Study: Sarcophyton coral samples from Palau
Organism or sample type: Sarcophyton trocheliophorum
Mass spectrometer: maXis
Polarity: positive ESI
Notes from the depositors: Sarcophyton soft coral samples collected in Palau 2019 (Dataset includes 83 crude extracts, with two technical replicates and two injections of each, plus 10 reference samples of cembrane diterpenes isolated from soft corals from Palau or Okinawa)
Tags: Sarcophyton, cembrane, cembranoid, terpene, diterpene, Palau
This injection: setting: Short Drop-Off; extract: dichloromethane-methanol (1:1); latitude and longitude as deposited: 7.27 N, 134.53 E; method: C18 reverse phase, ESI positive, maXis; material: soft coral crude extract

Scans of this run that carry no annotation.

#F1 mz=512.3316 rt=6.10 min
mass=75.0079;height=18
mass=88.0055;height=38
mass=98.9524;height=100
mass=106.0188;height=37
mass=154.9858;height=67
mass=172.9988;height=40
mass=185.9954;height=17
mass=327.3146;height=37
mass=402.2551;height=20
mass=425.2962;height=26

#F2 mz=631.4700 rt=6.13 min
mass=325.2028;height=11
mass=327.2187;height=100
mass=328.2224;height=23

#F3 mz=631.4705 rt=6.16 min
mass=325.2032;height=11
mass=327.2187;height=100
mass=328.2221;height=24

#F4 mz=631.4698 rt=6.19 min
mass=163.0515;height=5
mass=299.1877;height=5
mass=315.1846;height=5
mass=325.2027;height=37
mass=326.2049;height=10
mass=327.2183;height=100
mass=328.2216;height=19
mass=329.2277;height=6

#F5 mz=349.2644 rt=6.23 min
mass=109.0340;height=8
mass=123.0521;height=37
mass=135.0532;height=5
mass=179.1212;height=100
mass=180.1246;height=13
mass=293.1985;height=28
mass=294.2023;height=5
mass=331.2521;height=4
mass=349.2642;height=42

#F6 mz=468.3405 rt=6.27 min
mass=98.9520;height=40
mass=142.0004;height=12
mass=154.9856;height=30
mass=172.9985;height=15
mass=294.3032;height=100
mass=295.3065;height=19
mass=312.3141;height=29
mass=327.3152;height=14
mass=407.1602;height=13
mass=425.2964;height=18

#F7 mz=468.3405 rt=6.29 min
mass=154.9858;height=6
mass=294.3030;height=100
mass=295.3067;height=21
mass=312.3145;height=24
mass=313.3186;height=6
mass=392.2846;height=6
mass=448.3130;height=6
mass=466.3244;height=9

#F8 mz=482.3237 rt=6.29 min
mass=136.0466;height=8
mass=354.3275;height=12
mass=355.3308;height=23
mass=358.2995;height=38
mass=359.3041;height=9
mass=418.3228;height=27
mass=419.3256;height=8
mass=422.3003;height=100
mass=423.3040;height=30
mass=482.3230;height=64

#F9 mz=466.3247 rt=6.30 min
mass=154.9857;height=6
mass=294.3030;height=100
mass=295.3064;height=25
mass=312.3147;height=24
mass=313.3186;height=6
mass=392.2850;height=6
mass=448.3129;height=5
mass=464.2310;height=8
mass=466.3242;height=8

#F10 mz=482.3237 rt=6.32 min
mass=230.0776;height=20
mass=337.3191;height=23
mass=354.3280;height=54
mass=355.3319;height=100
mass=356.3351;height=29
mass=358.2994;height=35
mass=418.3224;height=29
mass=422.3007;height=84
mass=423.3065;height=26
mass=482.3228;height=57

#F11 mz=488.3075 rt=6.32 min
mass=133.0740;height=11
mass=176.0835;height=10
mass=176.9697;height=48
mass=230.0780;height=12
mass=296.1284;height=11
mass=408.2227;height=12
mass=445.2622;height=100
mass=446.2667;height=28
mass=447.2818;height=24
mass=488.3062;height=12

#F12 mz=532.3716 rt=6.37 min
mass=104.0759;height=23
mass=146.9563;height=6
mass=473.2965;height=100
mass=474.2995;height=29
mass=475.3022;height=4
mass=532.3723;height=14

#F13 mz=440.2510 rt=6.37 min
mass=133.0737;height=54
mass=159.0555;height=46
mass=176.0847;height=89
mass=177.0685;height=44
mass=208.1493;height=33
mass=212.0649;height=47
mass=230.0775;height=100
mass=283.2499;height=53
mass=296.1265;height=38
mass=340.3117;height=45

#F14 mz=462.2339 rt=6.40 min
mass=151.0511;height=2
mass=217.0652;height=3
mass=250.1639;height=2
mass=288.1801;height=6
mass=294.3034;height=5
mass=312.3114;height=2
mass=335.1515;height=2
mass=426.2535;height=8
mass=427.2580;height=2
mass=462.2329;height=100

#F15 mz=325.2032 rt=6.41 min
mass=133.0725;height=6
mass=135.0892;height=6
mass=145.0747;height=6
mass=155.0617;height=6
mass=159.0924;height=9
mass=204.8725;height=6
mass=212.1328;height=5
mass=282.3041;height=5
mass=323.1855;height=5
mass=325.2025;height=100

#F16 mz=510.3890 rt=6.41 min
mass=86.0624;height=12
mass=104.0757;height=100
mass=105.0791;height=8
mass=124.9715;height=21
mass=184.0523;height=82
mass=185.0555;height=4
mass=510.3888;height=69

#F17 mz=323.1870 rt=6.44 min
mass=91.0208;height=11
mass=95.0561;height=8
mass=107.0536;height=12
mass=119.0585;height=10
mass=121.0745;height=9
mass=133.0745;height=15
mass=159.0902;height=14
mass=171.0884;height=7
mass=173.1091;height=10
mass=323.1862;height=100

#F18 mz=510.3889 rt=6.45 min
mass=86.0616;height=8
mass=104.0758;height=100
mass=105.0799;height=7
mass=124.9718;height=23
mass=184.0517;height=86
mass=185.0555;height=6
mass=508.3738;height=6
mass=510.3896;height=65

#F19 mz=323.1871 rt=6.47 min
mass=95.0537;height=3
mass=109.0685;height=3
mass=119.0551;height=4
mass=131.0572;height=3
mass=145.0757;height=2
mass=147.0900;height=3
mass=159.0910;height=3
mass=173.1102;height=5
mass=175.1256;height=2
mass=323.1877;height=100

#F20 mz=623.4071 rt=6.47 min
mass=323.1872;height=100
mass=324.1906;height=22
mass=325.1996;height=6
mass=341.1988;height=21
mass=342.2022;height=5

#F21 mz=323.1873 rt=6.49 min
mass=93.0371;height=6
mass=105.0407;height=4
mass=109.0720;height=9
mass=119.0555;height=6
mass=133.0749;height=7
mass=144.0661;height=5
mass=147.0912;height=4
mass=159.0954;height=5
mass=282.2994;height=4
mass=323.1859;height=100

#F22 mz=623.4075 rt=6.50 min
mass=323.1875;height=100
mass=324.1904;height=20
mass=325.2024;height=20
mass=341.1985;height=19
mass=393.9626;height=5
mass=455.9818;height=5
mass=475.9901;height=6
mass=477.9848;height=13
mass=540.0037;height=28
mass=558.0145;height=9

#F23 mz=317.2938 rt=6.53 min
mass=75.0079;height=82
mass=85.0667;height=100
mass=105.0387;height=90
mass=119.0559;height=81
mass=131.0581;height=96
mass=133.0738;height=92
mass=143.0604;height=90
mass=145.0755;height=82
mass=157.0773;height=65
mass=159.0917;height=69

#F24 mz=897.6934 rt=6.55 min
mass=75.0080;height=8
mass=93.0215;height=24
mass=299.2818;height=7
mass=317.2941;height=100
mass=318.2980;height=24
mass=395.3092;height=6
mass=471.3257;height=13

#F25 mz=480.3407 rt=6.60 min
mass=154.9868;height=6
mass=308.3196;height=100
mass=309.3231;height=23
mass=326.3313;height=14
mass=480.3414;height=9

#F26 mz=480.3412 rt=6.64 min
mass=98.9516;height=7
mass=183.9805;height=6
mass=185.9753;height=12
mass=251.1104;height=6
mass=257.9310;height=8
mass=259.9317;height=9
mass=308.3194;height=100
mass=309.3225;height=30
mass=310.3319;height=6
mass=326.3305;height=18

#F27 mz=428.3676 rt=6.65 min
mass=84.9940;height=69
mass=85.9981;height=3
mass=144.0763;height=12
mass=267.2534;height=5
mass=311.2827;height=3
mass=369.2915;height=19
mass=370.2955;height=5
mass=428.3674;height=100

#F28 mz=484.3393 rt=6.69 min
mass=136.0465;height=5
mass=146.9837;height=14
mass=150.0639;height=2
mass=206.1319;height=2
mass=360.3149;height=31
mass=361.3185;height=9
mass=409.2924;height=18
mass=410.2982;height=11
mass=440.2792;height=2
mass=484.3394;height=100

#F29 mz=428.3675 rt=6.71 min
mass=84.9942;height=94
mass=85.9975;height=4
mass=144.0760;height=14
mass=267.2545;height=5
mass=369.2914;height=19
mass=428.3671;height=100

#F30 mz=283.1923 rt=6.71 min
mass=105.0388;height=40
mass=107.0547;height=76
mass=119.0560;height=43
mass=145.0753;height=37
mass=147.0914;height=32
mass=157.0770;height=32
mass=159.0567;height=32
mass=173.0742;height=38
mass=175.0893;height=100
mass=283.1921;height=96
